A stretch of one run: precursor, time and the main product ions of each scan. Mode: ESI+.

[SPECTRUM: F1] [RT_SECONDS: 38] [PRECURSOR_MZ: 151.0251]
MZ I(rel)
66.0193 22
68.0183 4
68.9819 100
69.9826 11
70.9818 13
82.0141 23
83.0136 5
86.9929 33
87.9918 5
96.9857 12
100.0251 5
110.0094 54
111.0112 6
112.0080 5
128.0201 19

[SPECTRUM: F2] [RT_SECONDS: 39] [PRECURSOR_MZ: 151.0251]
MZ I(rel)
66.0185 29
68.9821 100
69.9835 12
70.9807 8
82.0137 20
84.0129 4
86.9925 28
87.9932 5
88.9916 4
96.9885 11
105.0028 4
110.0087 41
111.0100 7
112.0042 4
128.0193 33
129.0214 7

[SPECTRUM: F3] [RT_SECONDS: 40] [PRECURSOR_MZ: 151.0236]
MZ I(rel)
66.0185 28
67.0193 4
68.9817 100
69.9811 12
70.9800 12
82.0135 22
86.9929 27
96.9882 13
100.0237 5
110.0089 41
111.0115 4
128.0186 25

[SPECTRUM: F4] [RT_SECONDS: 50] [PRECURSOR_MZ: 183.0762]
MZ I(rel)
61.0302 7
69.0336 100
70.0404 4
71.0482 7
73.0277 7
83.0495 18
85.0276 20
87.0439 6
94.0487 4
99.0429 10
104.1086 4
111.0430 7
125.0168 5

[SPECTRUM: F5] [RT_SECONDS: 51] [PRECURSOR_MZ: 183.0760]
MZ I(rel)
61.0294 6
69.0336 100
71.0461 9
73.0287 7
81.0333 9
83.0496 23
85.0280 43
87.0448 11
91.0402 6
99.0478 16
111.0460 6

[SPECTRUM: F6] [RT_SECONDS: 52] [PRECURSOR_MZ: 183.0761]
MZ I(rel)
61.0286 4
69.0336 100
70.0368 7
71.0131 5
71.0445 4
73.0272 8
81.0341 7
83.0480 37
85.0277 31
87.0428 12
99.0438 8
107.0561 4
111.0469 7

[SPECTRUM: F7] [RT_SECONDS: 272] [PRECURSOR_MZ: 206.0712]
MZ I(rel)
91.0558 15
115.0543 6
117.0967 6
118.0644 100
119.0682 7
130.0640 86
131.0716 17
132.0807 26
142.0666 19
144.0773 7
146.0598 30
147.0645 5
160.0751 9
170.0618 20
170.0951 9
188.0764 10

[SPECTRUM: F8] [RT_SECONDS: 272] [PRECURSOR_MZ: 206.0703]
MZ I(rel)
91.0535 9
103.0462 6
115.0524 9
117.0598 8
118.0660 74
119.0681 10
130.0657 100
131.0752 17
132.0816 30
140.0681 6
142.0673 14
143.0191 8
143.0761 19
144.0785 20
146.0589 21
159.0643 5
160.0751 12
170.0615 28
188.0711 8

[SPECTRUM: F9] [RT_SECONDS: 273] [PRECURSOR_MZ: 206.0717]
MZ I(rel)
91.0540 9
115.0532 16
117.0591 17
118.0646 100
119.0482 6
130.0648 82
131.0735 12
132.0796 20
142.0639 17
143.0704 23
144.0827 18
146.0633 23
147.0593 4
160.0772 8
170.0620 21

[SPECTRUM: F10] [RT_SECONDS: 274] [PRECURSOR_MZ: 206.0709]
MZ I(rel)
91.0525 15
115.0560 11
117.0641 11
118.0641 100
119.0712 15
130.0662 78
131.0705 19
132.0800 26
133.1057 9
140.0427 5
142.0646 18
143.0708 11
144.0783 15
145.0266 6
146.0591 35
147.0441 5
147.0658 6
150.0262 6
160.0715 15
170.0614 31
171.0668 11
188.0703 11

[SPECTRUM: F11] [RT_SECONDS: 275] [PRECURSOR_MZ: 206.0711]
MZ I(rel)
83.0702 5
91.0548 11
105.0774 5
115.0550 21
117.0559 8
118.0660 90
119.0667 13
130.0654 100
131.0728 25
132.0810 20
142.0658 17
143.0713 14
144.0803 14
146.0614 24
160.0735 17
170.0593 19
188.0671 13

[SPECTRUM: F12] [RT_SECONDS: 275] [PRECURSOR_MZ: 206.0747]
MZ I(rel)
91.0549 12
92.0577 5
105.0698 6
115.0513 8
117.0563 12
118.0642 100
119.0667 11
130.0654 74
131.0740 9
132.0790 31
142.0645 11
143.0695 26
144.0810 13
146.0609 28
160.0725 11
170.0600 22

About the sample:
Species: Eremophila fallax
Mass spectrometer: micrOTOF-Q II
Phylogenetic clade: ag
Setting: eremean
Material: leaf extract
Study: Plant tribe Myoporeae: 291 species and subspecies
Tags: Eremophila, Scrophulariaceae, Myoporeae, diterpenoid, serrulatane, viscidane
